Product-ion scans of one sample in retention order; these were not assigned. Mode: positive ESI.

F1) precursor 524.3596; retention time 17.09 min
184.0288  32; 185.0344  11; 186.0010  5; 339.2898  2; 461.3523  1; 463.2115  3; 479.3551  3; 504.4259  4; 505.4284  100; 506.3886  90; 507.1130  7

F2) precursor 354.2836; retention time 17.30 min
103.0534  100; 175.0627  79; 267.0559  2; 291.2723  1; 294.1996  2; 295.2258  1; 309.1481  6; 313.2082  2; 319.2347  2; 336.3021  11; 337.2462  40

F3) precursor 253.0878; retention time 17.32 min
95.0813  2; 109.1301  4; 127.1185  3; 137.0813  3; 141.1333  3; 155.1422  3; 159.1286  2; 167.2058  2; 169.0814  8; 171.1724  2; 175.1520  4; 177.0863  2; 179.1279  5; 181.1906  2; 189.2157  3; 191.0994  2; 193.1131  13; 195.0247  25; 196.0736  2; 207.2324  13; 208.1403  3; 209.1309  2; 211.0578  55; 211.9666  2; 217.2390  18; 225.0809  4; 235.1858  100; 236.2632  7

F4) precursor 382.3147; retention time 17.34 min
103.0323  100; 111.0685  3; 125.0530  2; 141.0800  2; 151.1030  2; 171.0968  2; 174.9770  65; 208.9816  2; 210.1758  2; 249.0670  2; 255.9659  2; 270.1481  3; 282.9970  3; 305.2520  3; 319.1564  5; 322.3353  8; 324.0434  4; 327.1455  4; 336.2118  3; 337.2605  32; 338.1724  3; 340.0192  2; 346.3122  15; 347.2000  6; 350.3244  2; 352.0808  2; 364.3350  74; 365.2611  11

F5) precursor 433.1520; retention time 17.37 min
158.9896  2; 192.9745  1; 215.0663  8; 222.9541  5; 226.9757  1; 241.1357  1; 244.8992  6; 271.1168  11; 279.0436  27; 320.9635  26; 322.9412  3; 335.1414  100; 369.2931  2; 377.0400  91; 377.9232  2; 387.3363  1; 415.3701  2; 433.1578  4

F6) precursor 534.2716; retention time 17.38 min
433.1432  100; 433.8342  5; 478.2021  26; 489.0934  13

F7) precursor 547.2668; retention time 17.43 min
184.0112  5; 207.0971  5; 208.0104  3; 212.9606  4; 327.2647  4; 362.2721  7; 407.1513  9; 417.2541  5; 419.0266  5; 423.2287  4; 426.3514  4; 442.3399  3; 448.2839  3; 455.2722  3; 459.4622  4; 461.4196  5; 466.2589  4; 471.2543  6; 484.3842  10; 487.1742  11; 489.3037  5; 491.2325  33; 502.2711  16; 503.3253  12; 511.3149  7; 528.7275  25; 529.4341  100; 530.3706  51

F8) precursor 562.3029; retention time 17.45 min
229.0937  7; 341.2976  5; 355.0403  6; 374.1380  7; 383.2513  5; 421.3182  12; 426.2913  8; 432.2373  5; 433.1693  25; 445.2739  12; 458.2052  11; 463.2631  8; 475.2546  5; 481.4751  11; 488.1997  5; 489.2963  8; 498.7726  5; 499.4361  9; 500.3142  8; 502.4025  13; 503.3575  84; 504.4103  6; 506.2958  25; 514.2410  6; 517.3841  53; 526.4286  8; 544.3037  100; 545.3835  16

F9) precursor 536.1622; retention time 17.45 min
100.1117  3; 104.1070  2; 147.0650  4; 149.0441  51; 167.0545  13; 184.0723  4; 221.0833  13; 223.0623  10; 225.0415  2; 239.0937  6; 271.9817  3; 281.0499  79; 297.0803  2; 299.0604  100; 302.9047  2; 320.9180  3; 326.9636  5; 341.0167  11; 344.9748  17; 355.0695  2; 358.8448  2; 359.0269  16; 415.0347  59; 417.8553  8; 434.1557  4; 435.1570  5; 476.8685  18; 503.1039  7

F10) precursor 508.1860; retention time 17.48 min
90.0294  5; 92.0827  7; 99.0606  6; 149.0441  19; 156.9310  6; 223.0624  83; 278.1872  6; 281.0501  51; 297.0810  19; 299.0600  63; 313.0484  6; 330.2462  8; 348.6904  6; 355.0683  53; 365.9129  6; 367.2826  100; 371.1022  8; 378.9694  7; 419.2587  6; 427.4475  6

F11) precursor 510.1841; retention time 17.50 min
149.0208  5; 150.0965  1; 151.0443  2; 166.9909  5; 168.1580  2; 169.0029  1; 184.1073  13; 223.0840  7; 224.0476  5; 225.0400  6; 283.1177  2; 297.0642  6; 298.0361  4; 299.0881  13; 369.3745  2; 371.1871  5; 372.1348  4; 373.1166  31; 446.3390  3; 447.1508  60; 447.9310  3; 463.1550  1; 463.9648  9; 465.0771  100; 466.1407  1; 491.5466  3; 492.3815  18; 493.5334  2

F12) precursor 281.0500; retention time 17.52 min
81.0167  3; 105.0167  5; 113.1495  4; 123.1178  9; 137.1020  6; 139.1777  2; 151.1496  5; 153.0688  3; 165.1241  4; 167.0414  4; 169.0859  4; 185.1281  3; 193.1679  4; 207.0670  5; 220.1894  2; 221.1792  10; 221.9747  2; 223.0133  7; 235.1515  12; 237.0911  2; 239.1106  3; 239.9808  6; 245.2164  28; 246.1747  6; 249.2354  3; 262.3214  9; 263.2118  100; 264.2160  27

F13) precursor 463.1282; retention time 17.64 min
113.0471  32; 123.0817  5; 127.0904  3; 141.0918  11; 171.1365  16; 289.2089  5; 293.2278  3; 307.2172  20; 308.2924  3; 321.3217  4; 334.1918  5; 390.3342  4; 400.1609  3; 401.3058  8; 404.3723  4; 406.3182  7; 417.1985  4; 419.2989  94; 420.2759  3; 422.2390  3; 423.1479  3; 431.2085  3; 445.3848  17; 446.2919  31; 447.1388  100; 448.3082  3; 453.1141  4; 455.0370  3

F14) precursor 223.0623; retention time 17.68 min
139.0621  1; 163.1350  1; 167.2133  1; 177.1121  11; 187.1788  2; 195.1215  1; 205.1140  11; 206.9764  100; 207.7621  3; 209.0104  3

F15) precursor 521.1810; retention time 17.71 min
168.9867  4; 183.9789  21; 195.0335  4; 307.2135  7; 421.1183  4; 428.5209  7; 445.2868  6; 457.2529  6; 458.3022  5; 459.4659  8; 460.2787  11; 461.2941  16; 462.5324  4; 463.3726  7; 465.1610  8; 471.0700  4; 475.3713  15; 476.3863  22; 477.4077  12; 488.3576  10; 489.3335  20; 502.3674  100; 503.3525  71; 504.3847  25; 505.1148  5; 506.1115  4; 512.2518  4; 512.8893  62

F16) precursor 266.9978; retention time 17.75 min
81.0939  2; 97.1289  4; 98.9654  2; 110.9728  4; 123.0766  7; 135.1147  3; 139.1095  6; 153.1197  2; 155.1286  9; 175.1766  2; 183.0665  2; 191.1228  3; 192.8496  3; 195.2143  2; 199.2196  3; 203.1220  2; 207.2072  8; 208.9215  7; 211.0930  31; 221.2181  6; 225.1994  9; 231.1024  13; 235.1536  8; 238.1799  2; 239.2303  6; 248.2676  11; 249.1766  100; 250.3164  6

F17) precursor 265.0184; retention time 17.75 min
95.0851  1; 97.1008  1; 109.1009  1; 121.1013  1; 123.1167  1; 135.1168  1; 149.0965  1; 151.1467  1; 223.1471  1; 247.2040  1; 247.2404  1; 254.9619  1; 265.0186  100

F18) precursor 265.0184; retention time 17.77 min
81.0882  3; 111.0806  6; 121.0193  6; 123.1183  9; 149.0079  3; 165.1344  2; 167.1689  3; 175.9084  2; 177.2285  3; 179.0952  2; 181.0730  4; 182.9580  6; 191.1825  2; 192.9772  8; 195.1532  2; 201.0985  2; 205.2307  15; 207.0898  4; 209.1797  9; 219.2496  5; 223.1048  3; 229.1614  8; 229.8340  3; 237.2213  5; 245.1784  2; 246.3088  7; 247.1597  100; 248.2932  11

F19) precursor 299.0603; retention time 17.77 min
109.1012  40; 110.8551  33; 199.0715  61; 211.1083  33; 249.0365  71; 276.8008  100; 294.8132  89

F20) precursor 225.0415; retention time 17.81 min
95.1249  3; 99.1151  3; 105.1160  4; 111.0688  3; 112.0787  1; 113.0784  1; 123.1274  12; 125.1446  7; 127.1576  4; 135.0081  2; 141.1452  2; 142.9170  2; 147.1633  2; 151.1422  4; 153.0962  1; 161.0774  11; 161.9698  1; 163.2028  2; 165.1154  13; 166.0916  3; 167.1139  4; 179.0279  20; 183.1262  27; 189.2162  12; 197.1572  4; 207.1149  100; 208.9029  77; 211.0535  2

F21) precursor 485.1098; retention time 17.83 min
221.0911  8; 238.2734  9; 283.1373  7; 291.2409  9; 309.0975  6; 311.3669  7; 341.3185  7; 353.1519  10; 359.2317  18; 361.4130  7; 364.1511  8; 404.3229  9; 409.1503  7; 421.4958  53; 422.2898  56; 422.9932  7; 425.1717  21; 427.4465  7; 440.3444  48; 441.2811  14; 442.3116  15; 443.0316  8; 449.1732  10; 450.4511  8; 453.4204  12; 466.3694  22; 467.3909  100; 468.3283  66

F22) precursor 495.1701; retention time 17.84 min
99.0262  3; 104.1068  3; 109.1009  2; 113.8678  1; 124.0045  1; 124.9812  4; 127.0147  3; 142.9919  32; 147.0197  44; 161.0365  2; 165.0303  12; 184.0721  7; 195.0227  100; 207.0241  1; 209.0382  18; 211.0171  11; 215.0813  1; 225.0331  10; 243.0439  4; 255.1692  2; 258.9972  1; 289.0044  80; 304.8271  1; 307.2999  1; 411.9385  1; 439.1272  3; 495.1696  26

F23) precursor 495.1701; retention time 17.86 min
125.0427  2; 142.9956  2; 147.0299  7; 195.0575  22; 209.0451  7; 211.0309  6; 225.1008  2; 229.1460  2; 243.0917  1; 255.2419  2; 259.1382  2; 289.0066  100; 289.7509  4; 383.3132  2; 389.3394  1; 431.4579  1; 434.3373  2; 435.2425  3; 437.2046  2; 439.1810  7; 449.3878  7; 450.4679  2; 451.5067  1; 459.4709  3; 465.2453  7; 476.4184  7; 477.5178  17; 483.3599  1

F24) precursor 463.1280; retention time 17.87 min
99.0429  19; 141.9085  16; 188.8316  23; 229.8674  18; 277.9156  16; 297.1233  78; 311.1385  44; 367.2029  28; 375.1824  17; 398.4441  19; 399.3274  17; 404.7161  17; 431.1717  100

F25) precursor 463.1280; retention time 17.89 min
257.0446  3; 281.3179  3; 297.1967  13; 303.2575  2; 309.3405  2; 342.3273  4; 361.3251  4; 365.2788  2; 367.3125  2; 375.3279  6; 384.2766  2; 385.4488  4; 400.3533  4; 402.4447  2; 403.4078  8; 405.3346  9; 407.3074  6; 417.3755  5; 418.3162  3; 419.4453  3; 426.7880  2; 427.4337  5; 431.2617  6; 444.3610  15; 445.4337  52; 446.1532  100; 446.8204  5; 454.7729  5

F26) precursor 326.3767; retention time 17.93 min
97.0878  1; 137.9534  1; 163.0530  4; 165.1979  1; 166.1364  1; 175.0396  1; 183.1439  3; 193.8741  1; 195.1060  3; 202.1812  1; 222.1929  1; 224.9988  1; 250.9056  27; 251.8600  3; 256.3188  1; 263.1966  3; 264.9151  2; 267.2352  5; 269.2074  1; 270.1150  1; 281.1414  11; 284.2064  5; 285.1445  3; 298.3339  1; 304.7142  1; 308.2426  17; 309.3358  11; 326.3726  100

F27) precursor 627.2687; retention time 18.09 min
175.0854  3; 195.0167  6; 203.1454  3; 269.1220  5; 341.2960  100; 395.2843  5; 409.3482  3; 433.2268  4; 442.3620  5; 463.3329  3; 465.2052  33; 466.2625  3; 528.3717  3; 529.7088  3; 539.3866  3; 545.3413  5; 546.5854  4; 553.4210  4; 563.4368  4; 564.4719  8; 566.8260  3; 567.5320  4; 569.3724  12; 581.5532  7; 582.5369  5; 608.7261  6; 609.5641  14; 610.5554  3

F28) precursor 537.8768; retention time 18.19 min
149.0441  12; 151.0406  2; 167.0545  3; 173.0797  4; 184.0722  25; 221.0831  4; 263.9000  4; 281.0498  13; 282.0500  7; 283.0479  9; 299.0602  17; 300.0609  12; 301.0577  10; 304.9027  16; 322.9134  26; 345.9768  3; 360.8380  13; 361.0244  3; 394.8457  3; 415.0357  3; 416.0345  8; 417.0322  12; 419.8504  60; 435.8462  9; 436.8532  10; 453.8548  12; 478.8631  100; 537.8790  3

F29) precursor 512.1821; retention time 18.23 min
104.1065  33; 105.1091  6; 119.0213  4; 184.0723  100; 185.0761  22; 186.0765  8; 210.1344  5; 326.2453  5; 468.0866  5

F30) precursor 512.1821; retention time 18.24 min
148.9833  4; 151.0370  5; 166.9464  3; 169.0369  5; 184.0852  6; 185.1042  3; 223.1671  3; 223.9526  3; 225.1320  7; 227.0956  3; 297.2033  2; 299.0214  7; 300.0864  3; 301.1462  9; 373.0663  14; 374.2013  7; 375.1151  23; 421.4879  3; 431.3226  3; 448.3119  6; 449.1820  76; 456.1953  2; 465.6622  3; 466.4812  34; 467.1537  100; 493.3998  36; 494.4334  20; 495.4439  14

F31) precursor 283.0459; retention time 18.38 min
109.1180  2; 123.1109  3; 137.1531  3; 149.1353  3; 151.1511  4; 155.1344  2; 163.1875  2; 167.2080  3; 170.1366  2; 177.1398  4; 181.1752  4; 191.2104  6; 209.1314  3; 211.1417  3; 221.2162  4; 223.1785  5; 225.0987  4; 227.1934  5; 229.0909  3; 237.3002  6; 240.0401  2; 241.1800  7; 247.2429  22; 251.2830  4; 255.2138  3; 265.1670  100; 265.9759  10; 267.0394  4

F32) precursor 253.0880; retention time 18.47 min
69.0102  1; 95.1255  3; 111.0546  4; 137.1786  2; 140.0157  1; 147.0655  2; 149.1743  3; 151.1556  7; 153.1802  6; 155.1853  2; 165.0577  3; 169.0137  4; 175.0943  5; 177.1679  3; 179.1608  2; 193.0314  19; 194.9935  36; 196.0871  4; 197.1191  4; 207.1938  6; 207.8769  2; 209.1683  4; 210.9982  55; 217.1714  19; 221.1526  5; 225.2489  8; 235.2003  100; 236.1336  12

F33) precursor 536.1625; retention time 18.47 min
99.0437  4; 100.1116  3; 129.0540  1; 147.0650  5; 149.0443  54; 167.0547  11; 173.0801  36; 184.0725  17; 221.0833  13; 223.0628  9; 225.0428  4; 239.0937  7; 266.2832  4; 281.0501  78; 299.0606  100; 302.9057  2; 320.9184  2; 326.9638  7; 341.0164  11; 344.9753  21; 355.0683  2; 358.8445  2; 359.0274  15; 364.2593  8; 415.0351  48; 417.8550  9; 476.8691  10; 503.1028  2

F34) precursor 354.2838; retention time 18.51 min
103.0821  100; 119.1207  1; 163.1615  1; 175.0784  69; 266.9960  3; 294.1956  1; 295.2641  1; 309.1334  5; 318.2398  2; 319.3354  1; 335.0607  1; 336.4038  10; 337.2516  32

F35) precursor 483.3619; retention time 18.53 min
104.0375  100; 105.0710  26; 168.0511  4; 195.1229  2; 227.1254  3; 276.9661  2; 353.1164  2; 362.2862  3; 366.1436  2; 377.1489  5; 395.2578  3; 401.2638  2; 409.3146  3; 420.3527  3; 421.3066  3; 422.2752  20; 423.4310  7; 424.4175  6; 425.3045  3; 426.3965  2; 427.2539  5; 437.3474  4; 438.3644  17; 440.6880  4; 447.2857  4; 465.3425  41; 466.3697  97; 475.0412  5

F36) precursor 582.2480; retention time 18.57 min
147.0199  2; 244.9965  6; 321.0277  14; 377.0901  64; 433.1522  100; 481.1295  2; 537.1915  2

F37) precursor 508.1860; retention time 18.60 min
148.9892  8; 155.0851  1; 167.0094  9; 223.0625  12; 281.0604  2; 297.0649  17; 307.2872  3; 367.3424  9; 371.0976  42; 378.2983  2; 409.3434  2; 421.3327  9; 427.1652  2; 429.0830  1; 444.5292  3; 445.1682  59; 446.0186  3; 448.1178  3; 450.3794  3; 459.7074  2; 461.5663  7; 463.0728  100; 464.0973  3; 471.5439  2; 489.4718  7; 490.3864  14; 491.3296  4; 497.1084  2

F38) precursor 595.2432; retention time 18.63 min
183.9997  59; 269.1751  15; 347.3944  17; 355.2555  14; 448.4559  16; 449.2853  12; 452.4960  12; 453.4227  14; 454.3808  29; 487.8434  16; 489.2403  13; 495.1220  23; 496.3127  26; 501.2642  11; 505.4104  13; 519.5984  13; 534.5905  33; 535.3439  31; 537.3862  27; 539.2570  12; 549.1733  25; 550.3710  40; 559.2530  36; 565.2021  11; 576.6747  55; 577.4127  100; 578.5121  19; 586.9094  20

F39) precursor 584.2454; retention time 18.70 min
433.1933  100; 434.1899  9; 435.2197  12; 539.2036  22; 566.3000  1; 567.5024  3

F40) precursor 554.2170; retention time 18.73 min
192.8353  2; 226.2508  3; 283.3340  3; 298.1555  2; 323.6932  3; 364.2189  2; 413.3999  4; 424.4102  3; 431.5237  3; 433.3662  12; 438.4555  2; 447.2696  4; 449.0556  4; 451.4107  3; 463.5075  4; 473.4185  8; 478.4181  3; 479.3952  4; 491.2924  22; 494.2529  20; 495.2841  3; 496.2815  3; 508.6091  4; 509.4058  31; 518.2217  5; 536.1548  26; 537.2106  100; 537.8303  8

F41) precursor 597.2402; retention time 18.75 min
195.0357  15; 355.2256  9; 356.2212  10; 365.2705  16; 433.8507  20; 456.3665  9; 457.4016  10; 475.4323  9; 495.2835  9; 498.4478  22; 516.3997  17; 521.3094  18; 523.3994  12; 533.4333  19; 534.5440  37; 536.4415  26; 537.2690  27; 539.4164  41; 540.3077  10; 551.6776  30; 552.4603  41; 553.3768  10; 561.3526  16; 565.4145  11; 578.8000  37; 579.5526  100; 584.7332  12; 588.5757  21

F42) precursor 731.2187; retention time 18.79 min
95.9493  6; 116.9393  4; 116.9676  30; 141.8775  5; 184.0722  50; 192.1434  5; 195.0349  100; 230.9588  4; 570.9592  5; 700.3091  6

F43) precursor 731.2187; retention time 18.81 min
184.0364  10; 194.9615  100; 277.2570  2; 365.4044  2; 465.3519  2; 523.4111  2; 540.4626  7; 541.3502  21; 543.5197  4; 546.4232  6; 567.4070  3; 581.1851  2; 590.6516  2; 598.7537  2; 613.4200  2; 615.5994  2; 632.6128  3; 633.5665  11; 668.4625  3; 671.5725  5; 672.6666  3; 674.4799  4; 675.4701  7; 686.9056  5; 695.3428  5; 712.6179  6; 713.5878  25; 714.5328  3

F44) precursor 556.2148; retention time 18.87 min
123.0990  3; 297.2949  4; 325.2880  3; 362.2716  8; 371.2104  4; 415.4346  22; 433.2315  8; 435.7041  3; 447.4313  3; 451.2915  3; 453.1032  5; 457.2705  3; 459.3364  3; 465.5023  4; 475.4578  14; 479.8279  3; 492.4345  4; 493.4003  38; 495.4812  6; 496.3102  6; 498.3892  3; 510.3810  13; 511.4023  35; 513.4113  3; 526.3332  3; 537.8225  18; 538.4534  34; 539.3273  100

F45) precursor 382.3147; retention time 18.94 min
102.9850  100; 123.0830  3; 175.1050  57; 203.1280  3; 220.1892  2; 224.0319  3; 231.1304  2; 269.9257  2; 271.0161  2; 277.2473  4; 278.2431  2; 282.8630  2; 284.2557  4; 292.2740  3; 308.3016  5; 311.1438  2; 319.0588  14; 322.2208  3; 323.2184  7; 324.3777  3; 326.2695  2; 337.1602  35; 338.0098  5; 339.1900  3; 345.3041  2; 347.3620  7; 364.2581  62; 365.3273  21

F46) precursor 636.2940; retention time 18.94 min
100.1117  100; 184.0722  53; 377.0896  5; 433.1516  13

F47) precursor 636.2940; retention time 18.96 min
183.9993  22; 255.3065  2; 319.2074  2; 349.2829  2; 377.1020  2; 433.1540  100; 434.1360  2; 451.4803  6; 463.2890  2; 495.4407  2; 511.7789  2; 537.2427  11; 538.5215  2; 549.9233  2; 555.4716  3; 573.3437  3; 575.5312  3; 578.3546  2; 580.3204  5; 581.3265  12; 583.6602  2; 586.3912  3; 591.4393  7; 592.4702  3; 601.3641  2; 617.4477  5; 618.4257  22; 619.4396  7

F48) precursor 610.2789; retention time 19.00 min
100.1118  2; 149.0442  10; 167.0545  2; 184.0724  4; 221.0832  21; 225.0427  1; 239.0936  11; 266.9971  1; 281.0500  12; 285.0083  14; 299.0603  14; 344.9758  3; 355.0683  100; 371.0982  1; 373.0772  1; 400.9832  7; 415.0349  9; 418.9951  4; 425.3246  6; 489.0533  4

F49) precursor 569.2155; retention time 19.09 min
184.0608  7; 195.1295  10; 282.0391  11; 341.2691  15; 349.1958  8; 365.2761  7; 464.3288  9; 465.2309  100; 475.2888  11; 484.3558  13; 493.3248  9; 505.5142  9; 506.4016  40; 507.6103  11; 508.7101  8; 509.3694  13; 510.8113  18; 511.5666  10; 513.2029  53; 523.4854  51; 524.4757  86; 532.9442  18; 533.5579  8; 550.4971  16; 551.3092  81; 552.4276  13; 560.1954  14; 561.2499  8

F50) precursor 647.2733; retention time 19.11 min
181.1356  15; 184.0839  22; 194.9929  24; 215.1272  14; 342.2937  16; 365.4395  17; 461.3154  23; 506.4412  17; 515.4004  23; 528.5107  14; 529.4921  16; 543.4384  14; 546.5714  14; 547.6130  16; 548.6200  14; 549.5658  19; 557.4224  14; 566.7225  20; 573.4446  20; 584.3356  40; 587.3175  47; 589.4320  37; 601.5312  19; 611.4343  35; 612.6697  27; 628.4625  62; 629.4869  100; 630.3730  62

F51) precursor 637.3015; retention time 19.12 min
147.1161  1; 184.0723  7; 239.0450  2; 337.0222  5; 338.0260  3; 393.0845  11; 394.0880  9; 469.1137  2; 470.1165  4; 525.1767  15; 526.1808  37; 581.2392  20; 582.2427  100; 637.3048  2

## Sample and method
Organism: Mus musculus
Instrument: LTQ Orbitrap Velos Pro
Preparation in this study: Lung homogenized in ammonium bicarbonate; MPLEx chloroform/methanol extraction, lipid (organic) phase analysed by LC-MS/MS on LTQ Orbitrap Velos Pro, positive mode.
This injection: method: lipidomics LC-MS/MS positive mode, LTQ Orbitrap Velos Pro; time: 7 days; material: lung; treatment: mock inoculation (PBS)
Study: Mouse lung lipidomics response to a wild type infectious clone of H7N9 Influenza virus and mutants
